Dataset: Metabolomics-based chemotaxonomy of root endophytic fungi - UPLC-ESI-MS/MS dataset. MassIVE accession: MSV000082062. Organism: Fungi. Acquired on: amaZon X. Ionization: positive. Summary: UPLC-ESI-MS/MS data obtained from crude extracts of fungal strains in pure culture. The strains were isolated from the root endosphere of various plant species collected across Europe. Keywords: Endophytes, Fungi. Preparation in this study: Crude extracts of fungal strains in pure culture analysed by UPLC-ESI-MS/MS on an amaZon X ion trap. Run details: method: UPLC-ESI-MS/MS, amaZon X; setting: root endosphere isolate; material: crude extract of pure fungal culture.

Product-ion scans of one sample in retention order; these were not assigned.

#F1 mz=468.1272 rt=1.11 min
(449.952, 1000)
(450.931, 307)
(449.098, 129)
(330.065, 88)
(432.016, 57)
(330.927, 56)
(451.311, 55)
(452.039, 54)
(347.939, 50)
(362.330, 48)

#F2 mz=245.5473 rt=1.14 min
(199.059, 1000)
(227.100, 679)
(185.124, 365)
(217.141, 305)
(228.176, 221)
(171.075, 177)
(203.077, 169)
(135.127, 150)
(133.083, 136)
(199.255, 134)

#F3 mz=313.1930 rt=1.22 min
(296.319, 1000)
(294.990, 831)
(293.165, 694)
(254.067, 646)
(213.114, 536)
(295.295, 532)
(243.116, 507)
(267.129, 459)
(225.112, 451)
(135.178, 430)

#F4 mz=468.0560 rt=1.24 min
(449.826, 1000)
(452.065, 745)
(330.040, 642)
(450.205, 616)
(448.995, 603)
(328.088, 501)
(450.998, 490)
(331.896, 484)
(438.098, 472)
(408.105, 450)

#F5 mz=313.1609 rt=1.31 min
(267.160, 1000)
(257.191, 446)
(293.913, 350)
(177.022, 347)
(294.959, 329)
(294.249, 324)
(293.021, 304)
(102.084, 278)
(293.259, 273)
(270.897, 255)

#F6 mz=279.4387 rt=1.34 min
(208.007, 1000)
(261.055, 943)
(260.001, 927)
(261.223, 727)
(191.134, 579)
(255.829, 472)
(245.105, 455)
(244.045, 385)
(180.008, 383)
(256.941, 379)

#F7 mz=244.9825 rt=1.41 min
(199.089, 1000)
(227.022, 534)
(185.201, 341)
(201.065, 250)
(217.116, 229)
(209.055, 209)
(150.980, 205)
(120.067, 107)
(189.117, 99)
(167.013, 94)

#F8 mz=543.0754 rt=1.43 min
(525.123, 1000)
(482.996, 963)
(484.003, 953)
(520.991, 871)
(398.945, 815)
(498.011, 762)
(524.212, 617)
(511.926, 616)
(525.951, 609)
(478.980, 568)

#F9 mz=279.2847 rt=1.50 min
(261.143, 1000)
(259.996, 840)
(260.263, 495)
(262.025, 358)
(163.056, 329)
(177.034, 310)
(207.176, 268)
(243.109, 245)
(159.146, 227)
(267.772, 227)

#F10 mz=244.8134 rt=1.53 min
(199.091, 1000)
(227.128, 374)
(147.085, 208)
(157.170, 177)
(203.121, 148)
(161.034, 137)
(240.803, 126)
(216.936, 126)
(226.879, 124)
(154.928, 110)

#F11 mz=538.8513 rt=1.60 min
(519.940, 1000)
(410.210, 436)
(441.047, 396)
(478.117, 372)
(428.425, 333)
(417.074, 314)
(421.099, 314)
(371.160, 313)
(243.034, 299)
(270.118, 289)

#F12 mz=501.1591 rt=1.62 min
(482.022, 1000)
(370.893, 880)
(480.562, 838)
(457.034, 650)
(458.018, 636)
(372.034, 613)
(439.934, 602)
(484.095, 595)
(485.161, 595)
(368.967, 549)

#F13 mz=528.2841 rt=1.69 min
(376.977, 1000)
(486.977, 197)
(377.988, 176)
(375.081, 96)
(510.078, 84)
(511.109, 63)
(396.085, 63)
(376.039, 57)
(332.950, 41)
(360.987, 41)

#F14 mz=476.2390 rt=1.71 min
(325.019, 1000)
(359.988, 393)
(417.956, 363)
(345.053, 256)
(416.920, 183)
(415.887, 176)
(360.997, 169)
(279.910, 161)
(375.028, 152)
(375.269, 132)

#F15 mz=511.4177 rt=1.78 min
(358.991, 1000)
(359.967, 265)
(357.993, 186)
(360.929, 101)
(380.792, 54)
(379.735, 47)
(381.452, 43)
(380.107, 41)
(468.015, 40)
(416.918, 38)

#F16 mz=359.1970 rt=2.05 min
(341.283, 1000)
(317.977, 288)
(270.987, 262)
(340.935, 239)
(313.910, 194)
(339.991, 172)
(342.280, 148)
(224.975, 137)
(341.941, 131)
(280.013, 122)

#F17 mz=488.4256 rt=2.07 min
(335.073, 1000)
(359.936, 643)
(336.101, 641)
(444.125, 586)
(337.030, 525)
(361.900, 482)
(469.925, 423)
(317.997, 312)
(468.993, 303)
(318.999, 292)

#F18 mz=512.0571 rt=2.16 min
(333.053, 1000)
(334.098, 660)
(335.112, 562)
(494.961, 453)
(467.078, 421)
(495.902, 402)
(476.894, 401)
(494.211, 352)
(493.868, 347)
(384.263, 340)

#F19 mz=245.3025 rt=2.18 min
(199.071, 1000)
(227.079, 399)
(185.099, 380)
(216.945, 368)
(161.039, 330)
(201.062, 271)
(209.156, 222)
(105.053, 187)
(120.013, 174)
(189.074, 141)

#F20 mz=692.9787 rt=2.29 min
(514.024, 1000)
(512.989, 443)
(515.038, 318)
(393.970, 174)
(511.920, 152)
(646.848, 144)
(645.848, 130)
(495.049, 117)
(495.996, 115)
(475.352, 102)

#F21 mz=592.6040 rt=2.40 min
(412.994, 1000)
(394.961, 494)
(413.948, 432)
(395.958, 232)
(377.929, 219)
(411.990, 137)
(475.734, 104)
(455.795, 98)
(414.943, 95)
(475.364, 94)

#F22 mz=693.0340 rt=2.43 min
(514.092, 1000)
(515.045, 470)
(513.043, 368)
(512.139, 153)
(441.001, 109)
(394.951, 107)
(675.844, 102)
(413.895, 97)
(496.096, 89)
(510.967, 88)

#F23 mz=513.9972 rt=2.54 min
(335.148, 1000)
(334.063, 486)
(496.208, 281)
(333.061, 247)
(497.024, 188)
(336.085, 175)
(479.051, 126)
(332.132, 117)
(352.318, 77)
(484.983, 75)

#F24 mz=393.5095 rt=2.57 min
(377.046, 1000)
(268.115, 944)
(375.949, 630)
(375.095, 504)
(374.074, 441)
(332.015, 434)
(356.010, 384)
(335.097, 379)
(358.009, 337)
(239.159, 284)

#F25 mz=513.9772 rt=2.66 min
(335.072, 1000)
(334.091, 512)
(496.173, 445)
(498.166, 260)
(346.066, 233)
(468.177, 196)
(450.844, 187)
(353.222, 172)
(494.940, 172)
(469.899, 165)

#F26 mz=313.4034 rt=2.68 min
(294.908, 1000)
(296.068, 800)
(162.928, 753)
(227.072, 667)
(176.953, 615)
(276.986, 548)
(295.127, 516)
(253.000, 499)
(125.110, 494)
(119.028, 481)

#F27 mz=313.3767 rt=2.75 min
(296.121, 1000)
(123.097, 724)
(295.018, 634)
(296.299, 522)
(267.108, 474)
(206.115, 381)
(293.073, 376)
(293.901, 329)
(268.990, 304)
(178.031, 288)

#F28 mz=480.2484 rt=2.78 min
(462.134, 1000)
(461.138, 710)
(464.195, 424)
(310.058, 379)
(392.836, 379)
(436.039, 355)
(306.008, 344)
(311.969, 319)
(444.188, 286)
(418.993, 274)

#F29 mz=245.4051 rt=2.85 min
(227.099, 1000)
(199.095, 689)
(209.099, 317)
(159.086, 271)
(185.118, 249)
(109.056, 186)
(161.142, 150)
(123.053, 140)
(187.209, 125)
(147.165, 124)

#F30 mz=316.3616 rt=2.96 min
(102.107, 1000)
(123.107, 271)
(298.951, 132)
(274.111, 80)
(298.074, 59)
(297.059, 51)
(296.252, 50)
(273.050, 48)
(188.886, 44)
(103.132, 43)

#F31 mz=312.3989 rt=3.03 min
(176.995, 1000)
(188.012, 637)
(145.030, 529)
(178.056, 99)
(252.973, 81)
(280.959, 75)
(188.984, 70)
(293.087, 58)
(146.011, 54)
(281.901, 47)

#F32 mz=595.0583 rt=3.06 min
(577.015, 1000)
(442.013, 988)
(578.093, 294)
(443.029, 223)
(579.030, 199)
(576.050, 187)
(559.016, 128)
(416.956, 71)
(536.018, 67)
(425.029, 63)

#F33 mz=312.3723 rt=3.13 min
(177.023, 1000)
(145.042, 539)
(188.045, 500)
(293.081, 111)
(267.105, 97)
(176.065, 93)
(294.142, 79)
(117.023, 76)
(248.032, 65)
(178.009, 62)

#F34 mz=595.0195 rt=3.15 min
(442.012, 1000)
(576.847, 477)
(443.003, 400)
(577.983, 362)
(577.071, 361)
(409.933, 326)
(416.115, 294)
(534.235, 242)
(444.073, 240)
(576.030, 235)

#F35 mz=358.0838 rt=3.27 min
(295.958, 1000)
(269.948, 392)
(340.988, 299)
(296.992, 197)
(270.989, 135)
(339.935, 120)
(337.938, 84)
(314.000, 66)
(338.981, 60)
(340.122, 57)

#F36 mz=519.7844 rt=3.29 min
(502.021, 1000)
(499.998, 896)
(474.905, 767)
(501.102, 742)
(503.078, 550)
(490.272, 477)
(502.217, 469)
(481.879, 422)
(461.070, 391)
(459.985, 341)

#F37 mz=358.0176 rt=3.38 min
(341.150, 1000)
(338.991, 642)
(295.949, 538)
(338.078, 330)
(322.143, 261)
(320.876, 238)
(313.028, 203)
(296.970, 199)
(328.139, 169)
(268.853, 162)

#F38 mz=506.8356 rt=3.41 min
(488.038, 1000)
(489.102, 738)
(490.021, 396)
(487.077, 362)
(464.947, 290)
(327.064, 254)
(458.929, 244)
(334.031, 242)
(419.068, 241)
(443.305, 240)

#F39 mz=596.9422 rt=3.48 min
(577.164, 1000)
(336.043, 993)
(578.999, 895)
(577.953, 889)
(567.330, 625)
(489.163, 602)
(581.092, 598)
(552.854, 586)
(464.061, 524)
(413.108, 499)

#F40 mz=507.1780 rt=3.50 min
(488.017, 1000)
(489.071, 755)
(490.027, 577)
(490.986, 531)
(461.894, 328)
(459.921, 308)
(471.119, 241)
(375.098, 208)
(492.929, 208)
(434.897, 200)

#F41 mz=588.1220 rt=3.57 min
(570.083, 1000)
(569.126, 971)
(571.012, 672)
(305.071, 522)
(527.019, 417)
(541.040, 414)
(457.039, 369)
(426.918, 360)
(550.996, 329)
(406.926, 290)

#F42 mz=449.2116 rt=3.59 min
(431.018, 1000)
(430.087, 948)
(432.083, 900)
(404.088, 738)
(433.111, 458)
(413.069, 442)
(414.145, 382)
(388.062, 329)
(302.022, 289)
(419.058, 279)

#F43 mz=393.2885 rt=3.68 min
(300.068, 1000)
(375.076, 346)
(216.034, 326)
(361.094, 238)
(301.065, 160)
(376.071, 86)
(343.025, 73)
(362.092, 40)
(216.982, 35)
(333.189, 33)

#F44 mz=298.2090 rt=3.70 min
(210.060, 1000)
(280.018, 929)
(279.078, 885)
(278.119, 603)
(268.062, 565)
(280.935, 527)
(177.132, 504)
(136.997, 490)
(296.033, 481)
(262.099, 447)

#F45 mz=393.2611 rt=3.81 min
(300.023, 1000)
(375.038, 742)
(374.020, 519)
(376.070, 490)
(268.088, 324)
(361.086, 308)
(216.049, 306)
(360.110, 260)
(375.263, 237)
(377.013, 176)

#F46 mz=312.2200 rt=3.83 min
(177.001, 1000)
(145.055, 587)
(187.990, 546)
(178.032, 85)
(117.065, 70)
(146.054, 60)
(175.080, 55)
(176.058, 44)
(189.007, 43)
(206.076, 33)

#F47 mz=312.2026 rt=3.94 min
(177.007, 1000)
(145.071, 756)
(188.017, 743)
(292.072, 150)
(267.124, 132)
(188.979, 112)
(178.013, 100)
(294.068, 94)
(295.008, 93)
(234.987, 66)

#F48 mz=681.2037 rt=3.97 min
(662.015, 1000)
(663.049, 630)
(664.082, 612)
(549.909, 392)
(633.826, 388)
(662.754, 368)
(352.021, 353)
(644.880, 319)
(647.190, 314)
(551.020, 312)

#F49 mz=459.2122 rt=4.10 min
(314.072, 1000)
(296.048, 254)
(441.105, 175)
(210.022, 173)
(440.115, 135)
(315.060, 118)
(240.012, 118)
(442.134, 117)
(270.051, 87)
(332.106, 87)

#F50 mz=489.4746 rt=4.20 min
(327.071, 1000)
(263.016, 266)
(328.092, 146)
(295.038, 112)
(263.979, 99)
(472.102, 87)
(471.124, 73)
(277.012, 65)
(470.108, 65)
(473.056, 48)

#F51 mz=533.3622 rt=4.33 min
(515.134, 1000)
(514.056, 708)
(489.273, 578)
(177.081, 550)
(516.079, 434)
(221.079, 407)
(497.144, 401)
(427.190, 369)
(517.144, 337)
(327.202, 336)

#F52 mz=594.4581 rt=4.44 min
(577.229, 1000)
(413.975, 501)
(250.930, 324)
(578.219, 213)
(413.069, 109)
(414.997, 106)
(432.013, 92)
(251.932, 75)
(352.045, 61)
(369.034, 60)

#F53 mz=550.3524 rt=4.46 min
(533.196, 1000)
(534.194, 262)
(369.985, 180)
(532.037, 161)
(531.051, 153)
(371.044, 83)
(369.058, 51)
(372.048, 48)
(413.767, 47)
(513.982, 47)

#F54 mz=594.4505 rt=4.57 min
(577.206, 1000)
(578.228, 307)
(575.111, 114)
(576.128, 74)
(379.005, 61)
(456.960, 41)
(413.023, 37)
(380.938, 32)
(425.120, 30)
(534.075, 29)

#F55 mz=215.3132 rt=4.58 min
(152.043, 1000)
(200.018, 573)
(113.022, 324)
(213.272, 241)
(185.053, 197)
(195.070, 166)
(137.029, 106)
(119.990, 66)
(197.895, 37)
(197.080, 27)

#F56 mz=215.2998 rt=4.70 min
(152.053, 1000)
(195.061, 639)
(114.046, 361)
(100.050, 243)
(196.803, 240)
(169.022, 235)
(195.896, 206)
(200.084, 203)
(168.135, 179)
(135.085, 176)

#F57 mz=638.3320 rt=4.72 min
(621.216, 1000)
(622.219, 166)
(486.110, 106)
(608.040, 38)
(619.998, 38)
(619.055, 33)
(602.056, 33)
(501.910, 30)
(487.076, 25)
(443.035, 24)

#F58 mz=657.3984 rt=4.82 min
(639.146, 1000)
(640.110, 361)
(621.173, 142)
(486.083, 121)
(504.115, 91)
(622.097, 85)
(487.115, 82)
(641.138, 34)
(639.525, 24)
(505.087, 21)

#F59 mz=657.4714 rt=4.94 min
(639.133, 1000)
(640.128, 343)
(621.148, 138)
(641.126, 74)
(504.070, 71)
(487.106, 70)
(638.143, 69)
(486.143, 66)
(622.200, 61)
(503.069, 54)

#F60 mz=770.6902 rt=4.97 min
(753.314, 1000)
(754.272, 246)
(527.046, 225)
(528.005, 131)
(593.978, 114)
(751.044, 99)
(594.973, 76)
(595.964, 75)
(529.055, 73)
(750.064, 69)

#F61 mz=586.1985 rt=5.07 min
(441.136, 1000)
(442.154, 213)
(423.130, 202)
(296.046, 130)
(568.136, 83)
(424.181, 77)
(254.039, 71)
(459.103, 70)
(278.049, 53)
(210.074, 52)

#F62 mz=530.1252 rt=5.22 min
(511.076, 1000)
(513.112, 999)
(512.122, 855)
(510.136, 399)
(299.024, 387)
(469.069, 346)
(470.082, 334)
(501.084, 280)
(494.065, 253)
(471.132, 227)

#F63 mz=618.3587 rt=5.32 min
(481.144, 1000)
(488.138, 271)
(482.127, 259)
(357.092, 185)
(489.088, 113)
(364.089, 56)
(461.171, 47)
(298.084, 46)
(297.118, 42)
(315.074, 39)

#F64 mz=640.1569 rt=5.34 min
(622.162, 1000)
(621.153, 810)
(623.074, 689)
(503.062, 425)
(488.074, 359)
(510.114, 332)
(461.133, 325)
(625.159, 282)
(486.075, 193)
(502.203, 192)

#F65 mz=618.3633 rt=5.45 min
(481.159, 1000)
(488.135, 620)
(357.091, 323)
(482.154, 216)
(600.180, 144)
(489.078, 135)
(455.227, 118)
(298.103, 113)
(297.134, 105)
(265.131, 83)

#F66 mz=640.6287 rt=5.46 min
(623.146, 1000)
(488.118, 307)
(486.102, 298)
(624.093, 221)
(487.121, 131)
(489.136, 88)
(460.167, 74)
(504.092, 60)
(621.202, 49)
(461.159, 41)

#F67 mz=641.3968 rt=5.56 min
(623.147, 1000)
(624.141, 432)
(488.118, 205)
(622.234, 95)
(486.085, 72)
(486.997, 66)
(489.059, 60)
(504.178, 35)
(461.169, 27)
(625.189, 26)

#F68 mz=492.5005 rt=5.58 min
(474.110, 1000)
(355.059, 527)
(338.090, 455)
(201.010, 409)
(475.125, 390)
(473.139, 301)
(339.107, 193)
(476.051, 159)
(311.085, 154)
(447.089, 111)

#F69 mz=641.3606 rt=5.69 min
(623.132, 1000)
(624.097, 394)
(622.170, 312)
(488.092, 104)
(621.125, 100)
(486.140, 85)
(487.151, 74)
(504.102, 62)
(489.089, 56)
(461.060, 44)

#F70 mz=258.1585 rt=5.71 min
(240.095, 1000)
(212.056, 710)
(201.085, 665)
(238.194, 152)
(239.071, 136)
(147.047, 90)
(206.084, 75)
(171.209, 52)
(121.112, 52)
(137.033, 46)

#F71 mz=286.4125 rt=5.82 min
(201.100, 1000)
(268.097, 428)
(147.138, 200)
(202.086, 161)
(269.146, 68)
(137.113, 60)
(266.969, 39)
(105.055, 32)
(183.192, 31)
(121.099, 30)

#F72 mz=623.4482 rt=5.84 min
(488.149, 1000)
(605.089, 381)
(604.131, 380)
(460.124, 296)
(353.037, 293)
(294.038, 260)
(606.071, 243)
(486.177, 234)
(350.995, 218)
(364.085, 189)

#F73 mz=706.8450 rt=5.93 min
(560.314, 1000)
(398.299, 418)
(561.313, 385)
(399.304, 138)
(562.310, 76)
(380.308, 65)

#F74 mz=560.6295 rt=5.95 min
(398.338, 1000)
(399.287, 247)
(542.159, 126)
(380.297, 109)
(381.323, 79)
(223.103, 71)
(400.283, 57)
(543.078, 43)
(543.269, 41)
(544.132, 39)

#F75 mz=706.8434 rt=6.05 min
(560.315, 1000)
(561.302, 316)
(398.317, 312)
(399.345, 105)
(562.377, 50)
(561.436, 38)
(380.308, 29)
(688.040, 27)
(366.309, 23)
(400.244, 20)

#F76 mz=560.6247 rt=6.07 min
(398.328, 1000)
(542.163, 791)
(399.301, 359)
(541.071, 353)
(543.140, 331)
(223.089, 247)
(544.093, 234)
(195.121, 156)
(380.273, 148)
(524.191, 139)

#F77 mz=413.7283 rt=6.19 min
(396.288, 1000)
(397.290, 201)
(382.264, 154)
(394.265, 105)
(251.108, 84)
(253.129, 61)
(195.144, 55)
(395.264, 47)
(157.020, 47)
(369.151, 46)

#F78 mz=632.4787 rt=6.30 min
(614.168, 1000)
(295.123, 927)
(267.120, 466)
(323.061, 298)
(615.172, 262)
(596.162, 251)
(296.131, 174)
(568.226, 69)
(268.138, 57)
(297.093, 54)

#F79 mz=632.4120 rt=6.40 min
(614.176, 1000)
(295.116, 983)
(615.125, 600)
(267.108, 442)
(323.146, 363)
(613.192, 292)
(596.135, 271)
(616.097, 260)
(296.143, 214)
(597.102, 190)

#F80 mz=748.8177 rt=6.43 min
(729.178, 1000)
(688.342, 746)
(730.139, 688)
(588.310, 593)
(560.351, 561)
(731.053, 490)
(398.319, 485)
(602.279, 399)
(732.393, 381)
(731.298, 287)

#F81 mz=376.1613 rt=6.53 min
(357.149, 1000)
(356.050, 853)
(358.181, 455)
(338.247, 285)
(340.256, 229)
(339.238, 182)
(228.030, 174)
(356.246, 168)
(243.049, 146)
(359.130, 143)

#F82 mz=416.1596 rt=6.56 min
(396.308, 1000)
(399.200, 782)
(397.264, 514)
(414.268, 160)
(398.112, 148)
(378.356, 96)
(164.081, 89)
(398.296, 60)
(255.134, 59)
(379.305, 46)

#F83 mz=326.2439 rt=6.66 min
(198.089, 1000)
(270.067, 268)
(258.082, 139)
(199.116, 124)
(271.092, 38)
(259.055, 32)

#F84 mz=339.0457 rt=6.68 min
(311.005, 1000)
(159.053, 601)
(278.042, 440)
(319.083, 381)
(320.075, 353)
(171.003, 276)
(321.176, 241)
(293.105, 223)
(309.069, 192)
(311.922, 158)

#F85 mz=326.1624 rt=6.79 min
(198.038, 1000)
(308.198, 357)
(307.054, 319)
(306.147, 274)
(278.135, 171)
(281.142, 170)
(308.960, 149)
(279.096, 140)
(299.710, 139)
(241.028, 122)

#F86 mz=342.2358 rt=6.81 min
(286.076, 1000)
(198.108, 616)
(144.074, 440)
(274.004, 235)
(308.240, 197)
(171.147, 163)
(272.116, 135)
(199.864, 105)
(238.071, 102)
(268.053, 90)

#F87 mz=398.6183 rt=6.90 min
(253.146, 1000)
(145.057, 563)
(327.249, 542)
(157.104, 533)
(197.088, 490)
(121.085, 443)
(383.192, 407)
(161.147, 406)
(159.156, 389)
(366.741, 332)

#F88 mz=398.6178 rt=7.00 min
(327.240, 1000)
(253.191, 732)
(157.051, 528)
(383.117, 460)
(126.164, 331)
(380.224, 298)
(147.019, 272)
(383.268, 249)
(133.109, 235)
(238.172, 228)

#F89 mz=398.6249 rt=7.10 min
(157.090, 1000)
(327.225, 898)
(383.220, 760)
(253.101, 659)
(126.165, 476)
(211.157, 452)
(382.237, 434)
(159.088, 426)
(380.251, 414)
(143.103, 378)

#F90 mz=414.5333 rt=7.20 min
(396.291, 1000)
(397.266, 379)
(253.178, 273)
(271.157, 176)
(227.078, 165)
(157.110, 78)
(398.248, 77)
(126.151, 47)
(197.053, 46)
(254.170, 45)

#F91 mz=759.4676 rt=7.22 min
(741.249, 1000)
(295.128, 506)
(723.260, 469)
(401.172, 405)
(742.261, 392)
(267.106, 305)
(739.312, 204)
(323.122, 167)
(724.288, 150)
(296.238, 113)

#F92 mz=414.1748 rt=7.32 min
(396.306, 1000)
(150.113, 694)
(382.245, 613)
(204.129, 475)
(412.344, 438)
(397.311, 276)
(383.327, 209)
(253.126, 158)
(395.220, 138)
(205.140, 136)

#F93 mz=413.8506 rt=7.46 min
(396.238, 1000)
(394.197, 566)
(395.228, 538)
(397.234, 534)
(150.114, 274)
(377.226, 225)
(204.083, 220)
(376.295, 177)
(253.134, 172)
(382.329, 166)

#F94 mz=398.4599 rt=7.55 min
(380.228, 1000)
(383.304, 705)
(379.207, 618)
(362.263, 526)
(337.169, 505)
(369.974, 489)
(335.116, 436)
(327.328, 428)
(253.156, 417)
(381.005, 409)

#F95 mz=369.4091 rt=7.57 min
(352.227, 1000)
(341.023, 706)
(334.249, 503)
(350.213, 160)
(341.996, 147)
(306.254, 135)
(158.111, 122)
(263.135, 78)
(261.220, 72)
(281.245, 70)

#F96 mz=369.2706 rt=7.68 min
(350.179, 1000)
(341.020, 871)
(332.184, 564)
(322.246, 476)
(351.219, 290)
(259.230, 256)
(352.278, 238)
(220.082, 234)
(342.042, 180)
(333.174, 169)

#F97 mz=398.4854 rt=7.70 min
(380.184, 1000)
(379.154, 875)
(327.284, 521)
(378.252, 499)
(362.331, 452)
(253.119, 434)
(382.301, 392)
(396.332, 391)
(381.293, 329)
(157.048, 316)

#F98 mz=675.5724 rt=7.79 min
(631.303, 1000)
(657.313, 780)
(632.300, 374)
(658.319, 238)
(585.375, 224)
(647.326, 156)
(613.305, 151)
(629.388, 144)
(639.308, 87)
(586.305, 70)

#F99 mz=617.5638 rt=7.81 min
(322.144, 1000)
(421.213, 739)
(572.093, 360)
(393.246, 331)
(209.092, 248)
(323.082, 188)
(590.140, 154)
(600.011, 153)
(422.214, 130)
(394.129, 117)

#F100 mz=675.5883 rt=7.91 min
(631.289, 1000)
(657.291, 843)
(632.296, 544)
(658.267, 355)
(629.323, 230)
(656.187, 229)
(585.314, 200)
(613.320, 158)
(639.236, 133)
(647.336, 124)
